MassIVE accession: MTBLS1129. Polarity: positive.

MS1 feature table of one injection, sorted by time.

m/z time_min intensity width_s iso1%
284.054 3.49 6.5e3 2 -
825.253 3.49 5.9e3 3 -
218.151 3.49 5.4e3 3 -
239.966 3.50 8.8e3 107 -
687.551 3.50 7.5e3 2 103
331.208 3.50 1.1e4 4 -
98.984 3.51 4.8e3 3 -
241.978 3.52 3.2e4 2 -
316.052 3.52 2.0e4 1 -
318.876 3.52 1.5e4 2 -
188.917 3.52 1.3e4 2 -
231.907 3.52 1.1e4 63 -
255.942 3.52 1.6e4 12 -
272.933 3.52 1.1e4 62 -
167.549 3.52 5.2e3 62 -
771.422 3.52 4.5e3 3 -
690.215 3.53 8.7e3 2 -
828.055 3.53 6.5e3 3 -
622.926 3.53 6.2e3 2 -
827.655 3.53 6.1e3 2 -
828.252 3.53 4.7e3 5 -
622.723 3.53 4.6e3 2 -
171.148 3.54 1.8e4 3 -
703.575 3.54 6.2e3 10 -
712.049 3.55 1.3e4 2 108
847.956 3.55 5.7e3 2 75
689.880 3.56 1.1e4 4 58
678.575 3.56 7.4e3 2 -
678.771 3.56 6.7e3 3 -
689.631 3.56 5.6e3 2 -
678.982 3.56 4.9e3 2 -
678.370 3.56 4.5e3 3 -
255.945 3.56 1.3e4 13 -
779.737 3.57 4.6e3 3 -
236.999 3.57 7.0e3 24 -
695.880 3.60 1.6e4 2 79
476.905 3.60 1.0e4 2 79
706.869 3.60 7.9e3 2 86
714.855 3.60 7.3e3 2 43
215.092 3.60 6.1e3 63 -
